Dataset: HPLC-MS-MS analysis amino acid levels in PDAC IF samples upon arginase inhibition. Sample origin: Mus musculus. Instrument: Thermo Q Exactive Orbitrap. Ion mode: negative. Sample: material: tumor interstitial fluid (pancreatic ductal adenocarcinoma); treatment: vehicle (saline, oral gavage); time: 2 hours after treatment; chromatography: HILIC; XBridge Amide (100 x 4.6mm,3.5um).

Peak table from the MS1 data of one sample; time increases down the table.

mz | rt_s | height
180.0378 | 369 | 3.8e4
120.0167 | 369 | 3.5e4
141.0622 | 369 | 2.6e4
152.0355 | 369 | 2.1e4
208.9349 | 370 | 3.7e5
192.0667 | 370 | 1.3e5
185.0822 | 370 | 7.4e4
313.1198 | 370 | 7.1e4
276.1057 | 370 | 5.1e4
298.0697 | 370 | 5.1e4
243.0275 | 370 | 4.8e4
394.2818 | 370 | 4.1e4
242.0074 | 370 | 3.7e4
215.0927 | 370 | 3.4e4
119.0307 | 370 | 3.4e4
201.1131 | 370 | 3.3e4
130.0591 | 370 | 3.3e4
277.0072 | 370 | 2.7e4
100.0040 | 372 | 2.1e5
143.0715 | 372 | 1.6e5
241.0306 | 372 | 1.3e5
163.0402 | 372 | 1.2e5
162.0773 | 372 | 1.1e5
157.0506 | 372 | 1.1e5
323.0890 | 372 | 9.3e4
174.0410 | 372 | 9.1e4
241.0123 | 372 | 6.0e4
245.0930 | 372 | 5.6e4
228.0646 | 372 | 5.4e4
129.0306 | 372 | 4.6e4
185.0458 | 372 | 4.3e4
300.9215 | 372 | 3.7e4
121.0140 | 372 | 3.0e4
236.0048 | 373 | 6.9e5
198.0540 | 373 | 3.0e5
112.9857 | 373 | 2.6e5
183.0067 | 373 | 1.9e5
165.0558 | 373 | 1.5e5
250.9817 | 373 | 1.3e5
200.0511 | 373 | 8.0e4
210.0177 | 373 | 7.0e4
187.0613 | 373 | 6.6e4
185.0038 | 373 | 5.9e4
383.0029 | 373 | 5.0e4
257.0415 | 373 | 4.8e4
226.0491 | 373 | 4.2e4
324.0850 | 373 | 3.6e4
203.1042 | 373 | 3.6e4
126.0198 | 373 | 3.3e4
173.0047 | 375 | 4.2e5
126.9051 | 375 | 3.6e5
135.9711 | 375 | 3.2e5
219.0146 | 375 | 2.3e5
125.9002 | 375 | 2.0e5
225.0284 | 375 | 1.5e5
167.8777 | 375 | 1.3e5
184.0980 | 375 | 8.6e4
103.0037 | 375 | 8.4e4
277.0200 | 375 | 8.3e4
269.1756 | 375 | 8.2e4
144.0303 | 375 | 7.6e4
116.9346 | 375 | 7.5e4
252.9785 | 375 | 6.8e4
255.0905 | 375 | 6.3e4
146.9856 | 375 | 6.2e4
171.0665 | 375 | 6.1e4
396.9833 | 375 | 5.1e4
227.0251 | 375 | 4.9e4
188.0205 | 375 | 4.3e4
203.0561 | 375 | 4.0e4
253.1448 | 375 | 3.7e4
213.0174 | 375 | 3.3e4
208.0020 | 376 | 5.1e5
149.0279 | 376 | 4.7e5
72.9932 | 376 | 4.3e5
154.0447 | 376 | 2.4e5
175.0014 | 376 | 1.6e5
208.9777 | 376 | 1.5e5
210.9317 | 376 | 1.4e5
127.8974 | 376 | 7.9e4
124.9993 | 376 | 7.7e4
208.9039 | 376 | 5.6e4
352.9457 | 376 | 5.5e4
286.9123 | 376 | 5.1e4
395.2753 | 376 | 5.0e4
209.9345 | 376 | 4.1e4
210.9744 | 376 | 4.0e4
189.0044 | 376 | 4.0e4
176.8435 | 376 | 3.5e4
184.0198 | 376 | 3.1e4
288.9092 | 376 | 2.5e4
316.9791 | 376 | 2.2e4
172.0981 | 378 | 6.0e5
293.0546 | 378 | 4.2e5
172.9582 | 378 | 3.9e5
261.1342 | 378 | 3.5e5
122.9758 | 378 | 3.2e5
71.0503 | 378 | 2.3e5
305.0877 | 378 | 1.3e5
232.9247 | 378 | 1.0e5
377.1141 | 378 | 9.1e4
196.9947 | 378 | 7.4e4
84.0095 | 378 | 7.3e4
210.9724 | 378 | 6.2e4
117.9970 | 378 | 6.0e4
232.9792 | 378 | 5.8e4
378.2420 | 378 | 5.5e4
346.1150 | 378 | 5.5e4
99.0451 | 378 | 5.2e4
199.0122 | 378 | 5.1e4
154.9475 | 378 | 4.3e4
209.3033 | 378 | 4.2e4
191.1153 | 378 | 3.8e4
156.0053 | 378 | 3.7e4
232.0460 | 378 | 3.3e4
154.0511 | 378 | 3.1e4
140.0355 | 378 | 3.0e4
141.0558 | 378 | 2.6e4
123.9021 | 379 | 5.2e5
90.0189 | 379 | 3.5e5
125.0245 | 379 | 2.7e5
174.0231 | 379 | 2.1e5
159.0664 | 379 | 1.8e5
257.0781 | 379 | 1.6e5
169.8777 | 379 | 1.3e5
467.3017 | 379 | 1.2e5
295.0519 | 379 | 1.1e5
130.0333 | 379 | 1.0e5
161.0820 | 379 | 1.0e5
134.0612 | 379 | 7.8e4
225.0439 | 379 | 7.2e4
308.0990 | 379 | 6.7e4
309.1709 | 379 | 6.3e4
86.9868 | 379 | 5.3e4
317.0994 | 379 | 4.7e4
360.2396 | 379 | 4.3e4
154.0148 | 379 | 4.2e4
178.8421 | 379 | 3.3e4
92.9749 | 379 | 2.6e4
197.0223 | 379 | 2.6e4
100.9609 | 379 | 2.5e4
309.0828 | 381 | 3.8e5
91.0303 | 381 | 3.4e5
352.0677 | 381 | 2.4e5
132.8680 | 381 | 2.2e5
370.0784 | 381 | 1.3e5
348.0399 | 381 | 1.3e5
264.0351 | 381 | 1.1e5
144.9675 | 381 | 9.4e4
203.0929 | 381 | 9.3e4
260.0408 | 381 | 6.8e4
160.9416 | 381 | 6.8e4
127.0038 | 381 | 5.9e4
336.9713 | 381 | 5.3e4
115.0765 | 381 | 5.2e4
352.0470 | 381 | 4.6e4
86.9996 | 381 | 4.6e4
333.0830 | 381 | 4.0e4
197.0070 | 381 | 3.9e4
87.0181 | 381 | 3.7e4
112.0041 | 381 | 3.7e4
146.9647 | 381 | 2.7e4
124.9881 | 382 | 3.5e5
133.0518 | 382 | 3.4e5
227.0057 | 382 | 1.6e5
281.0519 | 382 | 1.5e5
257.1761 | 382 | 1.3e5
184.9859 | 382 | 1.3e5
172.0254 | 382 | 1.0e5
282.0458 | 382 | 9.9e4
237.9937 | 382 | 6.7e4
197.0318 | 382 | 6.6e4
288.0363 | 382 | 6.5e4
244.9979 | 382 | 6.2e4
225.4105 | 382 | 5.2e4
167.0352 | 382 | 4.4e4
307.0674 | 382 | 4.3e4
159.0857 | 382 | 3.1e4
143.7984 | 382 | 3.0e4
226.9556 | 382 | 2.9e4
150.0020 | 382 | 2.7e4
142.2055 | 382 | 2.4e4
66.0103 | 382 | 2.2e4
200.0202 | 383 | 2.7e5
114.9363 | 383 | 1.5e5
169.0120 | 383 | 1.2e5
229.0121 | 383 | 1.0e5
156.0305 | 383 | 7.0e4
188.0931 | 383 | 6.6e4
221.0668 | 383 | 5.8e4
226.0230 | 383 | 4.3e4
227.0336 | 383 | 3.7e4
140.9833 | 383 | 3.3e4
83.0142 | 385 | 2.4e5
87.0454 | 385 | 1.3e5
173.0171 | 385 | 9.3e4
173.0014 | 385 | 8.1e4
60.0199 | 385 | 5.6e4
118.0146 | 385 | 5.5e4
181.0120 | 385 | 5.4e4
